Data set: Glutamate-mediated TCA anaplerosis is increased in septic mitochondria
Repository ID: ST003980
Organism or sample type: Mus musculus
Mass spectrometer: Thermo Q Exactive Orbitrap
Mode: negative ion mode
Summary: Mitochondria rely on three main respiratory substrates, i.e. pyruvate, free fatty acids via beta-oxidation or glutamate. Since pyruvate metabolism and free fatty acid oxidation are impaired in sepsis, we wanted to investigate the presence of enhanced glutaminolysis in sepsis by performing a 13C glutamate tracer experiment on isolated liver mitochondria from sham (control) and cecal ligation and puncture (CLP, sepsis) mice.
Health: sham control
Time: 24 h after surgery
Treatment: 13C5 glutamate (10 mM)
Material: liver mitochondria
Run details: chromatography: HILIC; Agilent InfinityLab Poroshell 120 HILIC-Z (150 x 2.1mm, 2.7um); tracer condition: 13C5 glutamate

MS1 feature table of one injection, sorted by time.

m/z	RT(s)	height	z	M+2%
223.146	1484	4.6e5	1	-
142.124	1485	1.2e6	1	-
274.203	1485	1.1e6	1	-
244.156	1485	4.5e5	1	-
169.124	1485	3.7e5	-	-
181.010	1485	2.3e5	-	-
214.182	1486	2.8e6	-	-
141.092	1486	1.4e6	1	-
428.315	1486	2.5e5	-	-
155.119	1486	2.2e5	-	-
298.203	1488	4.4e5	1	-
228.161	1490	7.3e5	1	-
73.030	1492	1.7e6	-	-
185.130	1492	5.4e5	1	-
173.119	1492	2.6e5	-	-
229.156	1492	2.5e5	-	-
74.033	1493	5.6e5	-	-
430.145	1493	2.2e5	-	-
490.242	1493	2.2e5	-	-
639.286	1494	2.2e5	1	-
210.156	1494	2.0e5	-	-
390.152	1494	4.0e6	-	-
408.238	1494	9.7e5	1	-
294.133	1494	9.1e5	-	-
264.161	1494	2.1e5	-	-
510.393	1494	2.0e5	-	-
724.413	1495	4.1e6	1	10
557.284	1495	1.9e6	1	-
973.541	1495	1.1e6	1	18
249.033	1495	8.3e5	1	-
352.175	1495	7.0e5	1	-
126.129	1495	7.0e5	1	-
266.177	1495	6.0e5	-	-
311.123	1495	5.5e5	1	-
472.156	1495	5.1e5	-	-
284.104	1495	4.5e5	-	-
262.122	1495	3.2e5	-	-
376.137	1495	2.9e5	-	-
573.279	1495	2.9e5	1	-
493.330	1495	2.4e5	-	-
806.414	1495	2.1e5	1	-
182.156	1496	1.4e6	1	-
155.033	1496	6.8e5	-	-
322.165	1496	4.8e5	1	-
227.143	1496	4.7e5	-	-
386.256	1496	3.3e5	1	-
346.095	1496	3.2e5	-	-
286.102	1496	2.0e5	-	-
240.161	1497	3.1e6	-	-
566.456	1497	4.2e5	-	-
152.072	1497	2.2e5	-	-
381.241	1497	1.9e5	-	-
436.221	1497	9.7e5	-	-
211.148	1497	7.1e5	-	-
124.041	1497	6.0e5	-	-
209.265	1498	2.5e5	-	-
437.304	1498	1.5e6	1	-
199.135	1498	9.1e5	-	-
391.156	1498	7.2e5	1	-
210.143	1498	5.6e5	-	-
296.188	1498	2.9e5	-	-
258.172	1499	3.1e5	1	-
211.041	1499	2.3e5	-	-
166.088	1499	2.0e5	-	-
240.161	1500	4.0e6	1	-
226.152	1500	4.9e5	-	-
274.105	1500	3.5e5	-	-
246.127	1500	3.4e5	1	39
226.154	1500	2.2e5	-	-
292.154	1500	1.6e6	1	-
269.089	1500	1.0e6	-	-
99.009	1500	2.1e5	-	-
124.041	1501	9.5e5	1	-
282.172	1501	7.4e5	1	-
200.130	1501	5.6e5	1	-
209.068	1501	8.3e5	1	-
199.135	1502	1.7e6	1	4
210.158	1502	7.7e5	1	13
244.156	1502	5.1e5	1	-
152.072	1502	4.1e5	-	-
210.162	1502	3.9e5	1	27
210.141	1502	3.2e5	-	-
366.264	1504	3.5e5	1	-
110.976	1505	3.1e6	-	-
139.077	1505	2.0e6	-	-
127.015	1511	9.6e5	1	-
127.002	1511	1.1e6	-	-
347.235	1512	1.1e6	1	-
314.198	1512	2.0e5	-	-
312.183	1514	4.9e5	1	-
328.178	1514	1.9e5	-	-
285.256	1514	2.2e5	-	-
200.166	1516	7.4e5	-	-
185.119	1516	2.2e5	-	-
353.282	1517	9.6e5	1	-
142.124	1517	9.2e5	1	-
387.027	1518	7.0e5	-	-
73.030	1519	1.1e6	-	-
241.107	1521	2.3e6	-	-
227.130	1521	4.2e5	1	-
324.180	1521	3.5e5	1	-
264.159	1522	3.0e5	-	-
229.145	1524	3.1e6	1	-
96.960	1524	1.0e6	-	-
343.261	1524	5.9e5	-	-
296.188	1524	4.0e5	1	-
237.162	1524	3.0e5	-	-
210.146	1524	2.9e5	-	-
284.188	1524	2.0e5	-	-
243.172	1525	2.3e6	1	-
311.149	1525	2.5e5	-	-
143.021	1525	2.0e5	-	-
325.175	1525	2.1e5	-	-
311.199	1526	3.8e6	1	-
323.110	1526	4.4e5	-	-
138.093	1526	3.1e5	-	-
134.007	1527	4.3e6	1	5
254.177	1527	1.9e5	-	-
165.979	1528	1.0e6	1	-
252.017	1528	5.3e5	1	8
334.020	1528	3.4e5	-	-
150.002	1528	9.2e5	-	-
373.272	1528	3.3e5	1	-
298.203	1529	3.0e6	1	-
305.024	1529	1.5e6	-	-
268.193	1529	6.0e5	1	-
215.129	1529	3.0e5	-	-
300.255	1529	7.7e5	1	-
140.108	1529	6.2e5	-	-
293.138	1529	2.7e5	1	-
236.097	1532	2.6e6	1	5
231.161	1532	1.2e6	1	-
173.119	1532	1.0e6	1	-
233.117	1533	5.5e5	1	-
110.976	1533	3.2e6	-	-
280.193	1533	5.9e5	1	-
213.150	1533	2.8e5	-	-
309.181	1534	2.6e5	1	-
310.164	1535	3.7e5	-	-
347.235	1536	1.8e6	1	-
158.119	1537	1.2e6	1	-
239.141	1537	6.2e5	1	-
241.165	1537	3.3e5	-	-
110.976	1538	3.5e6	-	-
227.177	1538	3.0e6	1	-
75.009	1538	6.1e5	-	-
209.096	1538	3.5e5	-	-
268.156	1538	1.9e5	-	-
258.172	1538	2.0e5	-	-
340.250	1539	3.0e6	1	2
210.146	1539	1.9e5	-	-
256.156	1539	4.1e5	1	-
209.155	1540	2.9e5	-	-
253.145	1540	5.1e5	1	-
415.319	1541	2.9e5	1	-
305.099	1541	2.3e5	-	-
141.092	1542	3.7e6	1	-
283.240	1542	6.8e5	1	-
330.230	1542	3.6e5	1	-
223.096	1543	1.3e6	1	-
297.256	1543	1.9e5	-	-
165.129	1543	2.5e5	-	-
329.250	1544	3.9e5	-	-
268.229	1544	2.7e5	-	-
224.130	1544	2.0e5	-	-
367.298	1545	9.0e5	1	-
299.271	1545	3.8e5	1	-
239.177	1546	2.1e6	1	-
183.140	1546	6.4e5	-	-
166.088	1546	3.2e5	-	-
455.314	1546	2.0e5	-	-
193.088	1546	2.4e5	-	-
227.130	1547	3.1e5	-	-
285.219	1547	1.9e5	-	-
228.161	1549	3.9e6	1	-
284.188	1549	5.5e5	1	-
212.166	1549	4.7e5	1	-
287.144	1550	7.6e5	-	-
185.044	1550	7.5e5	1	-
310.164	1550	4.5e5	1	-
185.119	1550	3.7e5	1	-
98.061	1550	9.7e5	-	-
131.072	1550	2.3e5	-	-
380.207	1552	4.3e5	1	-
252.161	1552	2.2e5	-	-
195.140	1552	1.9e5	-	-
143.108	1553	4.4e6	1	-
225.112	1553	9.3e5	1	-
277.145	1553	3.9e5	1	-
307.115	1553	2.0e5	-	-
304.066	1554	3.8e5	1	-
312.183	1555	2.9e5	1	-
207.140	1555	2.3e5	-	-
278.141	1555	2.0e5	-	-
193.091	1556	7.3e5	1	-
293.188	1556	9.0e5	1	-
281.224	1556	4.8e5	-	-
252.198	1557	2.3e5	-	-
296.188	1558	7.6e5	1	-
270.245	1558	3.2e5	-	-
